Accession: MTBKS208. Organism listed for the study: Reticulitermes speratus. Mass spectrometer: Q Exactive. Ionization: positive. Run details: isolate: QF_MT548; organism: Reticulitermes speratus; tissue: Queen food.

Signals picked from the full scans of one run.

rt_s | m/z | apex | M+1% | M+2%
3099 | 304.298 | 6.1e4 | - | -
3099 | 269.175 | 4.0e4 | - | -
3100 | 410.810 | 2.4e4 | - | -
3102 | 227.201 | 4.8e4 | - | -
3103 | 597.804 | 7.4e4 | - | -
3103 | 513.843 | 7.0e4 | - | -
3103 | 633.958 | 5.4e4 | - | -
3105 | 555.854 | 9.4e4 | - | -
3105 | 569.906 | 7.7e4 | - | -
3113 | 237.112 | 5.9e4 | - | -
3113 | 526.432 | 4.2e4 | 40 | -
3114 | 304.187 | 9.5e4 | - | -
3114 | 287.167 | 2.7e4 | - | -
3117 | 289.237 | 2.4e4 | - | -
3120 | 304.225 | 7.8e4 | - | -
3120 | 305.236 | 3.5e4 | - | -
3123 | 304.195 | 9.0e4 | - | -
3124 | 243.159 | 2.9e4 | - | -
3124 | 224.100 | 2.9e4 | - | -
3124 | 315.253 | 2.5e4 | - | -
3127 | 281.166 | 2.4e4 | - | -
3128 | 304.307 | 9.8e4 | - | -
3128 | 287.277 | 2.3e4 | - | -
3130 | 531.853 | 2.4e4 | - | -
3131 | 379.013 | 5.1e4 | - | -
3133 | 550.875 | 2.9e4 | - | -
3135 | 571.905 | 9.5e4 | 18 | -
3135 | 569.906 | 8.6e4 | - | -
3135 | 597.804 | 7.2e4 | 27 | -
3135 | 577.836 | 3.4e4 | - | -
3135 | 532.900 | 2.5e4 | - | -
3135 | 287.273 | 2.5e4 | - | -
3137 | 304.199 | 7.0e4 | - | -
3138 | 527.859 | 4.4e4 | - | -
3140 | 615.911 | 3.9e4 | - | -
3142 | 237.148 | 3.5e4 | - | -
3146 | 266.233 | 3.1e4 | - | -
3146 | 282.279 | 2.4e4 | - | -
3147 | 304.297 | 3.7e4 | - | -
3147 | 287.243 | 2.6e4 | - | -
3149 | 335.221 | 2.5e4 | - | -
3151 | 244.154 | 3.2e4 | - | -
3152 | 360.311 | 2.8e4 | - | -
3154 | 281.166 | 2.4e4 | - | -
3154 | 577.836 | 2.4e4 | - | -
3155 | 304.184 | 5.7e4 | - | -
3155 | 279.232 | 3.2e4 | - | -
3155 | 342.264 | 2.3e4 | - | -
3157 | 494.749 | 2.3e4 | - | -
3160 | 255.232 | 3.6e4 | - | -
3160 | 304.287 | 3.6e4 | - | -
3160 | 255.159 | 3.4e4 | - | -
3160 | 702.536 | 2.7e4 | - | -
3164 | 304.309 | 8.2e4 | 16 | -
3166 | 263.054 | 2.3e4 | - | -
3168 | 227.128 | 3.5e4 | - | -
3169 | 257.190 | 2.7e4 | - | -
3171 | 686.834 | 2.5e4 | - | -
3173 | 537.747 | 6.9e4 | - | -
3173 | 615.912 | 6.4e4 | 39 | -
3173 | 577.836 | 4.7e4 | - | -
3175 | 513.843 | 1.3e5 | - | -
3175 | 581.830 | 6.0e4 | - | -
3175 | 531.854 | 5.3e4 | - | -
3175 | 554.869 | 4.8e4 | - | -
3175 | 484.898 | 4.5e4 | - | -
3175 | 537.807 | 3.5e4 | - | -
3175 | 336.106 | 2.6e4 | - | -
3175 | 629.964 | 2.6e4 | - | -
3175 | 521.773 | 2.5e4 | - | -
3175 | 290.196 | 2.4e4 | - | -
3175 | 328.082 | 2.3e4 | - | -
3175 | 569.871 | 2.3e4 | - | -
3177 | 379.013 | 9.3e4 | - | -
3177 | 527.859 | 9.1e4 | - | -
3177 | 593.810 | 8.0e4 | 32 | -
3177 | 530.870 | 6.6e4 | - | -
3177 | 472.841 | 5.5e4 | - | -
3177 | 287.208 | 5.0e4 | - | -
3177 | 305.236 | 3.8e4 | - | -
3177 | 598.807 | 3.1e4 | - | -
3177 | 467.849 | 3.0e4 | - | -
3177 | 634.961 | 3.0e4 | - | -
3177 | 567.911 | 2.9e4 | - | -
3177 | 526.875 | 2.8e4 | - | -
3177 | 465.867 | 2.4e4 | - | -
3177 | 287.272 | 2.4e4 | - | -
3177 | 311.294 | 2.3e4 | - | -
3179 | 530.903 | 1.0e5 | - | -
3179 | 553.859 | 7.1e4 | - | -
3179 | 550.875 | 6.9e4 | 24 | -
3179 | 511.872 | 5.3e4 | - | -
3179 | 509.849 | 4.0e4 | - | -
3179 | 532.899 | 3.5e4 | - | -
3179 | 427.815 | 3.4e4 | - | -
3179 | 527.906 | 3.1e4 | - | -
3179 | 287.200 | 3.0e4 | - | -
3179 | 551.799 | 2.8e4 | - | -
3179 | 591.815 | 2.3e4 | - | -
3182 | 304.292 | 5.0e4 | - | -
